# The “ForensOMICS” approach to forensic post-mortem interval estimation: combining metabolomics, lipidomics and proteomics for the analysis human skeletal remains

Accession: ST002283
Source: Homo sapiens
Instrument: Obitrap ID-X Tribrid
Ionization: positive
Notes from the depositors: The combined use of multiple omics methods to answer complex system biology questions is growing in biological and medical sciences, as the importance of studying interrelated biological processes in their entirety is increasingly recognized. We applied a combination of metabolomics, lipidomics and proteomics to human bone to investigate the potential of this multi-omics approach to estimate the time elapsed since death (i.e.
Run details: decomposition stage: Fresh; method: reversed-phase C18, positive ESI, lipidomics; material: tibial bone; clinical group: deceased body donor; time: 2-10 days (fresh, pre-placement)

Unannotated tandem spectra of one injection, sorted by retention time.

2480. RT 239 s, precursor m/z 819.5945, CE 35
819.5941 999
563.3564 107
189.0276 55
154.9759 43
133.0859 62
89.0595 40

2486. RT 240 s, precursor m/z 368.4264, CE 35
368.4260 999
173.4640 14
71.0854 7

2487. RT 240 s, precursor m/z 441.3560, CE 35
441.3556 999
430.7499 14
372.7966 16
359.7533 14
343.9697 13
298.9337 15
267.0396 16
189.1502 16
146.0295 14
89.0593 38
85.1136 15

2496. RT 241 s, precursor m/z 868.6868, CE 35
538.4422 404
526.5802 441
493.3898 999
383.2431 443
365.2464 416
354.7538 397
354.7273 422
264.3228 337
232.7656 406
230.8170 430
125.9233 280
115.9432 254
109.1012 423
108.9896 234
107.0295 223

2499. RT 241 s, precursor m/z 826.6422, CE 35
797.8257 275
617.5091 251
410.6676 226
304.1482 219
263.9547 219
184.0733 999
157.0038 178
133.0863 203
105.0260 171

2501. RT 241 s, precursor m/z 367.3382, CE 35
357.2534 874
340.2781 880
217.9926 796
130.1275 794
117.0909 999
101.0889 802
69.8977 811

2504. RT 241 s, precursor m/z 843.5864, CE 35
827.5937 351
821.2659 350
624.0688 324
593.4055 369
563.3551 516
507.4162 399
481.3777 348
353.2305 661
286.7842 338
280.8627 401
267.0909 415
184.0731 999
158.1057 255
97.8987 208

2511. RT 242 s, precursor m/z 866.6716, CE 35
753.0900 594
742.2367 703
327.3820 548
310.8509 614
293.2128 801
238.9022 856
228.2669 570
217.7663 510
174.9668 497
133.0856 999
118.0572 437
109.1010 422
107.0850 383
93.0699 384
90.0840 311

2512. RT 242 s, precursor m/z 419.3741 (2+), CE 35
800.8683 110
745.7579 98
593.5912 119
524.1950 110
425.8197 100
350.8927 265
289.3331 87
282.9052 230
220.9345 108
208.7946 80
185.9071 80
173.4654 682
173.4557 619
160.8091 75
154.7753 81
149.0233 999
140.0770 88
139.0209 67
128.2657 76
123.9932 67
105.4822 69
90.9765 132

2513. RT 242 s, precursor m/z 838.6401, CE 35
733.4882 999
675.7880 734
581.5264 684
552.6622 672
493.3888 892
487.2858 731
301.3092 615
293.2115 895
275.2003 830
198.8897 574
198.1977 566
147.8857 493
138.0235 474
114.0634 504
109.1015 515
105.0032 396
97.1008 585

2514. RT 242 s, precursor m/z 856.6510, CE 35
568.5643 631
541.0921 655
520.6964 612
506.7329 800
500.8595 642
500.4560 674
493.3888 999
472.5221 684
227.1277 672
190.8555 652
188.9135 516
160.9261 592
120.0889 407
97.1008 444
94.9100 286
92.9577 330

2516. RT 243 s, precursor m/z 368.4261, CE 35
368.4260 999
173.4603 35
164.9210 5
71.0855 6
